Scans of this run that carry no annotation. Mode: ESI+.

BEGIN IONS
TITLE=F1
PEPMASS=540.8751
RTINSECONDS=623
129.989 23
132.964 12
136.106 12
158.965 26
173.078 13
197.969 14
200.953 100
202.999 15
226.871 12
226.954 19
244.159 13
267.105 16
270.931 12
326.926 14
354.854 15
379.847 12
381.116 12
539.353 12
END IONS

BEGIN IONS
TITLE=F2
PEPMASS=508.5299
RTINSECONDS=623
107.963 61
158.964 87
162.957 52
226.952 100
240.901 62
256.266 62
263.126 49
265.968 61
267.281 68
270.318 51
284.293 51
305.152 67
333.181 65
336.951 64
366.910 57
371.231 53
383.809 55
506.415 85
END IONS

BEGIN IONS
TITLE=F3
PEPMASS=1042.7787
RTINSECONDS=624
226.950 100
227.953 11
294.941 17
430.917 32
434.695 11
498.902 66
531.527 13
537.920 13
566.887 51
634.878 78
702.862 49
703.871 14
707.704 12
767.858 11
770.847 52
815.598 12
838.832 41
906.855 13
END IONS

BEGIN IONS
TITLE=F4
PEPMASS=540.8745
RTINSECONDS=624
129.989 7
132.959 9
158.962 7
165.164 7
174.953 11
197.972 9
200.955 100
226.953 15
227.954 9
243.947 10
265.964 7
308.145 8
316.190 10
355.149 7
394.843 9
403.279 8
431.220 7
480.262 7
END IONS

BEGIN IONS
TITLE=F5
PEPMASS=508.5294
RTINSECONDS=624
129.989 50
190.815 39
200.953 85
225.097 29
226.245 31
226.952 100
236.899 28
239.094 30
256.268 54
265.182 36
284.293 31
317.938 45
341.187 50
371.178 55
372.185 25
389.310 25
433.248 44
469.317 26
END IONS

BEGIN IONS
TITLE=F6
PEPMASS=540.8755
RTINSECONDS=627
90.980 15
129.990 14
135.005 17
157.124 18
158.965 62
200.956 100
200.989 19
202.972 14
226.954 31
239.971 13
244.994 18
266.983 12
298.914 14
311.233 13
329.242 12
363.175 14
415.216 13
538.316 17
END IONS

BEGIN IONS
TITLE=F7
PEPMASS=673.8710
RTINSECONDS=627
129.992 13
158.966 23
197.982 12
200.955 66
214.970 12
221.980 12
226.951 46
248.951 12
265.961 45
310.939 14
311.954 12
336.929 100
401.946 34
404.916 20
633.337 13
655.505 12
670.674 13
671.548 12
END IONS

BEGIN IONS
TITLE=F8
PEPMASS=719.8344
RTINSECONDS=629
158.967 18
171.061 12
174.951 15
216.915 12
226.954 100
243.947 28
265.959 14
310.926 19
336.946 14
354.882 11
362.928 11
378.915 21
447.898 12
461.899 11
540.891 11
608.875 15
649.586 11
686.564 11
END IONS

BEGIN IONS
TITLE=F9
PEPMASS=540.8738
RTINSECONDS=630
129.984 30
158.968 29
173.079 11
197.974 20
198.984 16
200.953 100
204.061 15
218.912 11
226.950 10
243.941 15
265.969 15
277.188 10
375.963 10
433.275 10
475.336 14
497.283 12
498.282 10
538.342 10
END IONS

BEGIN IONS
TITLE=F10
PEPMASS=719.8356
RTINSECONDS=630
158.967 26
199.077 16
216.920 18
226.955 100
227.955 14
242.930 14
243.945 53
265.969 29
270.986 20
362.940 28
378.916 19
394.299 17
430.902 34
446.900 14
532.048 15
532.958 14
566.898 15
648.563 23
END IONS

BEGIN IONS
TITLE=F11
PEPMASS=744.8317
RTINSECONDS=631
158.966 50
226.951 100
265.955 17
270.973 18
294.937 22
336.929 71
362.932 29
364.921 19
401.945 34
404.917 54
420.898 21
430.918 55
469.921 28
472.903 84
540.888 60
541.907 17
606.919 18
609.870 16
END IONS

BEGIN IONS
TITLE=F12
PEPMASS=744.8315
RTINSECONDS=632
158.963 23
174.953 17
200.952 34
226.950 53
265.961 20
266.965 28
268.962 15
294.933 16
336.928 100
362.922 32
364.930 15
404.920 53
469.240 17
471.938 15
472.898 42
582.857 15
667.252 15
704.478 23
END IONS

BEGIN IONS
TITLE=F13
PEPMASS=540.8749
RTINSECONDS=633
129.990 11
132.989 15
155.027 15
158.966 11
159.965 17
197.975 24
200.951 100
226.952 33
227.958 11
244.996 17
265.966 18
266.965 11
277.184 15
336.944 14
338.949 15
408.903 12
475.343 15
538.340 19
END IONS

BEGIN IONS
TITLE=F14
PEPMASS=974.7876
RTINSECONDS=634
158.965 28
200.950 15
226.951 72
295.942 16
362.925 38
363.926 16
430.913 100
431.915 25
489.882 23
492.378 19
498.899 73
566.894 74
568.874 14
634.876 55
634.983 14
635.886 23
702.870 30
770.883 14
END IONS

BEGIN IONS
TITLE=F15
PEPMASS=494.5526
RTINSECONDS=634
90.980 21
158.967 100
175.956 24
181.080 27
226.951 47
247.086 33
252.866 42
257.278 28
270.314 23
277.176 39
335.136 30
363.785 22
408.784 36
429.147 26
447.302 31
491.491 23
492.299 26
492.542 28
END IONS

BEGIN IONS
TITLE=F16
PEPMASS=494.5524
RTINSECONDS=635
135.004 41
158.962 100
226.944 46
227.958 50
243.296 40
243.951 46
267.118 56
270.314 47
294.173 66
337.156 42
357.152 50
357.193 33
361.256 47
408.231 39
461.301 46
491.299 41
492.296 47
492.345 39
END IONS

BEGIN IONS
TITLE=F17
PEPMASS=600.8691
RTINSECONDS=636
151.072 13
158.961 49
200.946 13
226.949 100
227.955 14
228.948 12
242.929 15
295.939 14
330.980 14
362.931 39
363.940 18
394.887 15
404.912 13
430.909 68
498.899 15
515.883 12
570.892 13
599.346 17
END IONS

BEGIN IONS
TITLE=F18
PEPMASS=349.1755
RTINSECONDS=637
148.112 95
163.072 100
202.023 70
218.033 79
219.128 89
232.058 73
290.170 100
END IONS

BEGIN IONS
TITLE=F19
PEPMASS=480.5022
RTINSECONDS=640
128.949 66
162.944 70
178.067 83
200.953 67
208.945 76
216.925 59
217.121 76
226.952 63
228.240 57
230.065 70
236.149 74
256.265 63
270.318 76
323.193 71
345.128 100
371.161 81
390.269 57
478.240 60
END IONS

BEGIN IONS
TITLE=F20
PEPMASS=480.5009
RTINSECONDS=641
120.989 78
122.091 59
123.042 83
150.989 53
158.957 67
216.102 50
226.952 64
228.228 82
243.953 50
256.258 68
311.150 87
350.968 100
352.958 51
353.141 53
413.385 46
421.281 46
424.990 54
425.306 43
END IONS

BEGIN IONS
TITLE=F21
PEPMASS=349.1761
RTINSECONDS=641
105.064 84
121.059 84
129.990 100
147.087 72
193.128 80
205.002 67
209.083 52
222.129 94
230.053 81
260.131 64
291.189 45
306.171 78
347.190 47
END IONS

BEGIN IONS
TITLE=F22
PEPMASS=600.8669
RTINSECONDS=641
158.965 13
176.935 12
200.954 16
226.952 100
327.108 12
337.275 11
362.927 67
363.933 13
394.878 21
430.915 42
431.916 13
434.898 17
498.899 16
566.898 20
598.414 11
598.483 12
598.897 14
599.297 12
END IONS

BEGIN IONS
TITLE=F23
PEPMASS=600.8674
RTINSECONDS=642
158.965 49
226.955 100
254.105 13
259.004 12
265.966 16
294.947 18
307.163 15
333.942 15
336.934 14
358.128 12
360.864 13
362.927 38
420.894 14
430.915 22
464.894 11
498.914 19
524.830 12
566.907 15
END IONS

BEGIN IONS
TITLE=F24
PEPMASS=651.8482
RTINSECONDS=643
90.972 14
158.968 16
171.108 15
226.952 100
243.943 49
245.960 17
265.967 15
268.132 16
310.065 14
310.936 17
311.155 14
333.967 17
337.124 14
379.926 15
388.300 15
401.944 21
416.262 14
422.866 27
END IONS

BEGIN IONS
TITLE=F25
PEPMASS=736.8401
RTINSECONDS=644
158.966 27
165.016 14
226.954 100
227.952 13
265.965 14
294.946 16
295.930 15
362.925 58
430.918 46
431.941 14
433.315 15
461.885 14
466.211 14
498.904 19
566.877 21
608.877 14
634.875 21
702.883 13
END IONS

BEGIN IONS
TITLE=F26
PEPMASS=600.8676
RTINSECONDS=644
130.969 9
158.966 9
200.954 11
226.953 100
227.958 11
245.947 13
260.135 10
264.930 9
294.941 24
335.178 11
362.926 24
363.928 10
430.915 39
431.928 11
432.923 9
436.270 11
463.165 9
498.908 11
END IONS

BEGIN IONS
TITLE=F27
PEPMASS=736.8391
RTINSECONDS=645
158.962 22
159.960 16
226.953 100
226.988 12
294.938 23
295.950 14
336.936 14
354.894 12
357.159 13
362.923 38
396.878 14
430.915 57
437.192 12
498.894 25
532.863 15
566.898 27
631.399 14
728.825 12
END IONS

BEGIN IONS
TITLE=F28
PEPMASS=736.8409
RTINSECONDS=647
158.966 24
226.953 100
294.930 15
325.066 15
336.931 16
362.927 37
363.930 30
381.017 13
430.917 52
432.911 14
498.894 20
532.815 13
566.879 21
626.895 14
634.874 26
635.868 16
702.844 21
703.865 16
END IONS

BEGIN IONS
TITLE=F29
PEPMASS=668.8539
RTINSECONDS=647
158.961 46
226.950 100
227.950 14
294.935 20
362.923 28
394.891 11
395.914 12
430.917 17
432.907 11
442.236 13
489.331 13
498.896 15
566.880 12
570.833 10
570.899 13
574.147 11
602.193 13
636.860 17
END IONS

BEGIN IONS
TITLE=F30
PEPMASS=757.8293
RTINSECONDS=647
150.130 14
226.953 100
242.928 14
265.178 19
270.972 13
401.934 12
420.890 40
430.902 17
431.914 18
469.930 13
472.905 21
483.944 14
488.884 23
537.083 13
540.908 13
608.875 21
634.881 13
675.303 13
END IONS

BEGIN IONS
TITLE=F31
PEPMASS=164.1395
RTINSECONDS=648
98.051 10
106.060 8
120.079 11
121.086 21
123.095 8
133.844 10
133.949 10
134.095 81
134.129 8
135.103 100
135.993 8
136.107 12
137.115 12
146.096 10
148.113 15
149.119 11
162.110 9
164.143 41
END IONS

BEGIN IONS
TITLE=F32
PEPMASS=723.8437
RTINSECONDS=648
200.946 20
213.115 20
226.951 100
227.959 19
294.942 25
362.927 56
401.936 19
413.269 19
420.881 19
430.913 41
431.916 46
472.888 21
515.887 30
516.864 22
540.890 21
568.916 20
634.888 22
685.424 18
END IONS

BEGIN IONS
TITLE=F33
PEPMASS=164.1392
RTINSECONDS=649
94.076 11
107.058 12
107.072 12
108.080 12
119.057 11
120.080 36
121.087 16
124.079 12
131.070 13
133.081 11
134.096 74
135.105 100
135.136 13
136.108 50
147.077 11
147.111 14
148.113 30
149.116 19
END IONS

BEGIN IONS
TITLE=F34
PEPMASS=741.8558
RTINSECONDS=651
129.986 24
200.950 40
226.948 42
242.940 15
263.134 15
265.958 22
279.969 15
294.935 24
336.921 100
362.917 39
402.978 14
404.915 36
430.898 31
472.874 13
540.881 13
566.897 20
572.835 18
582.891 14
END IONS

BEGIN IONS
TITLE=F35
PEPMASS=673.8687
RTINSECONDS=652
108.942 18
158.960 45
176.926 18
200.951 68
216.911 19
226.947 100
243.937 26
265.958 89
266.958 25
270.963 18
336.919 32
362.934 17
375.891 18
405.074 18
422.882 21
425.846 22
457.311 18
638.822 18
END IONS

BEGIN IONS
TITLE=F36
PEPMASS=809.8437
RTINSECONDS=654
200.949 17
226.948 100
243.967 18
265.959 40
294.931 25
295.031 19
336.920 39
362.919 32
401.926 41
404.910 44
430.906 31
469.909 35
472.904 61
540.882 21
566.865 26
582.857 21
718.844 20
741.974 17
END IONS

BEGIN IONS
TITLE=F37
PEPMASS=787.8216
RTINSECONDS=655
226.948 100
242.918 41
243.938 16
328.891 18
362.921 35
363.939 17
378.901 25
379.912 31
382.957 16
406.942 15
430.899 37
446.898 21
447.902 22
472.897 18
498.888 29
514.890 15
531.886 15
721.413 16
END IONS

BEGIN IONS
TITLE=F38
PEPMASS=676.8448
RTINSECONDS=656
129.984 19
158.966 40
200.946 42
226.949 87
270.979 22
294.936 22
336.924 85
362.918 71
363.923 24
401.934 19
404.911 100
430.915 29
432.911 27
540.886 20
619.264 20
650.840 18
651.852 20
673.555 18
END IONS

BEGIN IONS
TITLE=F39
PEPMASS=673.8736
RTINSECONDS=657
128.954 16
129.987 32
136.007 18
158.962 27
200.950 54
226.948 100
242.935 16
263.048 18
265.960 44
268.955 18
294.937 17
336.930 22
404.911 19
430.899 16
471.340 15
566.874 14
650.010 18
671.590 18
END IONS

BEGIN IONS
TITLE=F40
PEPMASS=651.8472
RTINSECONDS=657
137.016 10
158.965 40
200.952 19
226.949 100
226.988 15
237.107 13
242.925 10
243.934 21
310.946 10
311.921 13
336.930 14
362.921 21
377.104 13
420.884 11
459.921 11
528.845 12
557.857 10
649.426 10
END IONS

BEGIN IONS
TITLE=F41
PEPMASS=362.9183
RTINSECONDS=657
90.977 30
119.070 9
158.964 100
160.967 9
175.099 8
224.868 7
226.949 26
227.793 6
230.056 12
230.085 5
230.916 8
232.064 7
240.050 8
242.056 7
291.157 5
344.228 11
358.421 6
361.243 10
END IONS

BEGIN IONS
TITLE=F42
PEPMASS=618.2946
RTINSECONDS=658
136.007 6
158.963 9
226.949 20
265.958 11
315.058 35
316.059 14
317.054 11
333.066 22
335.065 9
336.922 6
521.222 100
522.223 46
523.221 76
524.226 14
529.451 6
577.253 17
577.284 7
578.289 6
END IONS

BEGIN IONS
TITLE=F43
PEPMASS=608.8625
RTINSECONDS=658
132.986 15
158.959 16
179.082 14
200.950 100
201.949 15
218.921 14
225.074 15
226.950 46
265.962 45
266.963 32
294.943 14
310.918 15
336.927 63
339.929 16
401.929 15
404.168 14
404.919 25
430.913 42
END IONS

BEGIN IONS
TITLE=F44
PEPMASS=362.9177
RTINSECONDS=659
84.052 13
90.976 47
158.963 100
159.010 6
159.184 7
159.974 18
160.960 8
195.096 11
223.096 5
226.950 31
227.959 11
230.060 19
240.078 10
295.189 10
301.193 15
337.175 5
357.958 6
361.230 11
END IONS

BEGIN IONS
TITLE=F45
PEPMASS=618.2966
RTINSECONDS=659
129.985 5
158.962 14
226.952 10
315.059 19
316.063 11
317.053 14
333.065 30
334.074 7
335.059 16
343.063 8
521.222 100
522.225 28
523.219 50
524.224 18
564.251 5
577.286 12
578.289 8
580.281 5
END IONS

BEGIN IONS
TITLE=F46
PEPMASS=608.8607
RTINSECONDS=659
129.987 24
174.938 10
197.973 23
200.952 100
201.955 11
218.920 11
221.977 12
226.952 36
242.928 12
261.226 11
265.966 14
267.054 13
270.973 12
315.121 10
336.926 30
360.323 14
362.925 10
439.903 13
END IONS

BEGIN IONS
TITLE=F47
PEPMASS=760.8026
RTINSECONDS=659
108.942 11
160.965 10
216.923 15
218.925 10
226.951 100
226.993 12
270.978 10
281.936 12
294.934 21
352.894 43
353.920 16
354.900 10
362.928 48
400.915 11
420.887 17
422.871 10
486.916 12
495.571 11
END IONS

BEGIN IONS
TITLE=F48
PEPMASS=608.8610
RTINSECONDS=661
129.991 16
200.950 100
226.952 49
242.928 14
265.961 29
336.930 85
337.936 24
362.928 18
379.911 16
388.890 14
397.180 15
401.926 13
404.928 58
406.953 13
430.924 15
564.538 14
576.871 16
606.238 14
END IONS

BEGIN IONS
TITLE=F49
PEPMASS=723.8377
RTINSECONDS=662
136.004 21
158.961 28
226.953 100
228.960 16
336.925 24
364.924 18
379.157 18
401.944 32
448.915 16
464.897 18
498.907 31
540.783 18
540.879 37
566.883 18
587.205 17
589.329 17
676.844 17
685.441 25
END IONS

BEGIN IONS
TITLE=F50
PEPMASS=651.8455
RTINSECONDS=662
129.986 15
158.963 26
197.979 20
200.953 29
216.922 17
226.954 100
242.928 25
244.919 25
254.936 14
310.006 18
310.925 20
362.936 19
378.917 19
401.939 15
430.916 14
498.899 15
521.137 14
625.888 16
END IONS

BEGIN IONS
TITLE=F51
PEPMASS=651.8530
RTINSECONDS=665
129.989 15
158.961 44
168.076 14
221.977 14
226.952 100
227.959 15
242.922 42
243.940 30
265.954 14
268.940 12
295.944 15
312.930 12
362.928 14
379.909 18
391.895 15
399.186 13
401.938 22
556.843 23
END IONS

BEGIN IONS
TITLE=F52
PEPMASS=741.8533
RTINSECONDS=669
158.968 8
197.973 9
200.950 35
226.951 100
242.926 8
255.993 8
265.959 34
266.960 10
336.926 75
337.922 8
362.923 18
401.938 18
404.917 15
430.917 27
434.872 9
474.907 9
503.213 10
707.479 8
END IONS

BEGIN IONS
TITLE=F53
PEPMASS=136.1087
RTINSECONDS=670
88.983 6
91.043 7
93.068 8
95.087 10
104.049 8
105.065 9
106.066 26
107.073 8
108.082 6
117.066 6
118.067 8
119.066 17
120.081 83
121.088 100
122.091 26
124.073 6
132.082 6
134.096 14
END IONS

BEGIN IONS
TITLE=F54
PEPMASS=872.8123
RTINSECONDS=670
226.952 100
228.959 30
294.940 15
362.928 30
368.974 16
430.914 43
431.926 15
498.902 45
515.878 16
566.888 25
634.844 17
636.887 14
682.991 13
702.861 15
703.863 16
741.933 14
838.843 39
869.746 19
END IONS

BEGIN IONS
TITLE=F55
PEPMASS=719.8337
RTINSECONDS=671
158.964 27
226.953 100
227.003 13
243.941 16
249.168 12
265.968 15
333.958 13
362.927 33
366.894 15
378.918 18
379.917 20
380.043 21
404.916 15
422.875 13
430.912 33
463.291 13
498.891 21
540.902 12
END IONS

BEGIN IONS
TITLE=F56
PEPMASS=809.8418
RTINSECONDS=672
150.129 20
158.967 41
226.954 100
242.925 21
261.155 19
265.963 64
294.934 34
333.955 66
336.927 37
362.926 38
363.925 20
404.918 21
430.918 26
447.893 20
462.423 21
469.929 21
472.901 46
540.903 24
END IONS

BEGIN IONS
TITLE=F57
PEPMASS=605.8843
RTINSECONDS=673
129.987 23
139.031 15
167.003 15
197.978 25
200.953 100
201.962 12
226.953 66
235.999 12
265.958 24
266.929 16
336.928 27
351.133 11
362.926 19
401.169 19
401.950 15
420.367 15
446.333 12
525.867 12
END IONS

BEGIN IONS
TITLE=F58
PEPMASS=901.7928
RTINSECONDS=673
226.951 100
287.193 18
294.924 21
294.958 20
427.226 18
430.911 36
430.977 19
479.361 17
498.899 37
566.891 25
627.830 19
634.885 39
639.407 18
702.867 31
752.932 18
762.840 18
770.856 18
899.720 19
END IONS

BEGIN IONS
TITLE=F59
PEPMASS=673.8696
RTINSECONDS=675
129.988 53
152.083 19
200.953 58
206.891 16
226.952 100
227.967 18
242.924 29
249.155 26
265.965 77
322.955 19
336.927 35
336.992 18
368.877 16
401.944 21
404.914 22
404.943 21
507.148 16
510.295 18
END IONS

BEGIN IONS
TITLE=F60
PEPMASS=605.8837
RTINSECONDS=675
129.987 17
158.965 30
197.979 29
200.953 100
202.956 21
226.953 68
230.931 27
242.922 27
265.961 70
268.936 20
286.905 17
291.191 17
301.136 16
336.926 26
434.900 16
507.143 19
603.487 17
603.599 17
END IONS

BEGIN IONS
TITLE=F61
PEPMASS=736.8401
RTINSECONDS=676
158.971 30
206.140 11
226.962 100
242.941 12
294.949 13
362.943 60
366.197 11
430.934 63
464.926 12
498.918 37
500.925 14
566.833 13
566.907 31
634.894 30
634.951 14
702.898 21
708.867 13
733.510 14
END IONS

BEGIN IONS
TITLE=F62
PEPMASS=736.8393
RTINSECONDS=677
145.007 9
158.984 28
226.976 100
242.949 9
354.938 10
362.970 48
420.944 11
421.933 9
430.968 20
461.965 13
467.367 13
498.964 17
566.101 10
566.949 17
634.950 18
635.022 9
702.947 15
719.956 9
END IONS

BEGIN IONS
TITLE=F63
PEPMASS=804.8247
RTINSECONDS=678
158.978 31
216.938 15
226.979 100
232.920 14
294.978 19
298.970 22
354.923 14
362.970 55
381.333 15
430.967 34
498.963 22
566.946 21
634.926 23
634.982 15
637.934 14
702.943 23
770.931 17
802.944 14
END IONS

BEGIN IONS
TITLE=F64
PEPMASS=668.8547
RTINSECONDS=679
158.993 31
179.138 8
226.994 100
242.979 8
301.202 10
311.347 8
311.983 8
362.994 35
382.395 9
395.150 8
395.961 9
430.994 46
466.304 8
499.001 26
500.988 8
566.988 20
634.992 14
666.645 8
END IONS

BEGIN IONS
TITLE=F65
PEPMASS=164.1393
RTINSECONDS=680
119.085 11
120.093 26
121.102 29
121.941 4
132.087 14
134.112 100
135.120 89
136.091 11
136.121 21
146.113 9
148.128 39
149.137 29
END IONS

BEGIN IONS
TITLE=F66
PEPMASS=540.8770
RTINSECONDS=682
106.947 12
129.993 15
158.965 26
197.976 14
200.952 100
202.110 13
202.951 16
226.949 11
265.961 11
270.974 24
279.189 12
300.288 15
336.218 13
336.955 14
344.239 14
499.401 11
502.314 12
538.833 13
END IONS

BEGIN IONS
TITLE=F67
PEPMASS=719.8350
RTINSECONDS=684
90.976 15
129.983 17
226.948 100
243.941 22
273.179 15
336.925 24
362.927 18
378.899 24
379.919 15
387.239 15
401.936 15
430.917 15
446.882 27
447.901 17
469.918 16
524.848 19
608.858 23
717.557 16
END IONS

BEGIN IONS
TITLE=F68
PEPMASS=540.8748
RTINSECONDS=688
129.988 52
132.962 14
157.058 15
158.965 29
170.891 14
197.977 14
198.981 16
200.951 100
205.042 14
226.952 77
235.141 15
242.076 18
242.932 26
325.154 17
362.949 15
480.302 16
499.263 14
539.278 14
END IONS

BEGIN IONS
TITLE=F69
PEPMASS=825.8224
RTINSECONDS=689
189.059 21
226.962 100
227.974 18
265.981 24
294.959 18
352.913 53
362.943 30
378.924 17
420.919 36
430.942 50
431.934 18
436.991 19
437.232 18
608.904 18
634.909 17
676.911 20
702.894 19
823.561 28
END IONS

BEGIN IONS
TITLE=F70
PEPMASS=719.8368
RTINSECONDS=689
90.980 37
158.971 33
226.966 100
242.942 25
243.952 21
249.166 16
252.137 18
265.976 32
294.952 24
311.945 26
319.205 19
329.062 24
338.182 16
362.944 42
363.946 16
378.926 16
379.944 18
446.919 20
END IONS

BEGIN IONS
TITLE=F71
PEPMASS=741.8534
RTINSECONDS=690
201.992 14
226.987 100
227.996 13
228.985 18
235.176 13
266.007 72
294.983 39
296.985 14
336.979 54
362.983 28
373.029 13
402.001 44
404.976 58
430.988 25
448.985 13
472.977 13
514.958 13
739.798 14
END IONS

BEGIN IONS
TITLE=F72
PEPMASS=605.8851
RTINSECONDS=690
130.011 54
131.006 16
158.988 36
174.968 20
198.002 21
200.983 100
201.023 18
226.990 60
227.995 19
242.963 23
261.170 20
266.004 50
267.005 17
268.993 17
314.298 16
336.983 24
385.240 19
391.292 17
END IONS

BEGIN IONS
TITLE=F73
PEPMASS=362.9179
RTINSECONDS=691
90.986 42
156.962 11
158.981 100
166.108 8
221.112 9
226.975 23
227.140 4
227.978 10
230.089 14
242.080 10
249.182 12
257.162 13
273.114 8
314.816 9
319.164 8
344.262 10
345.260 9
347.208 12
END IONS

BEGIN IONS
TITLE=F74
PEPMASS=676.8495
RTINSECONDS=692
135.012 14
158.984 14
200.973 19
226.975 100
265.991 32
268.971 14
294.967 17
336.963 38
362.970 32
378.939 15
402.003 14
404.957 38
406.998 20
430.964 17
469.974 15
472.956 20
639.960 14
651.924 19
END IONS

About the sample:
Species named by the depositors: Scleractinia
Acquired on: maXis
Preparation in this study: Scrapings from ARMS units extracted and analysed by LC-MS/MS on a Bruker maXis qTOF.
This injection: method: maXis qTOF LC-MS; material: ARMS unit scrapings; setting: coral reef with pH gradient, Papua New Guinea
Title: Papua New Guinea pH gradient ARMS
Tags: marine, coral, ARMS
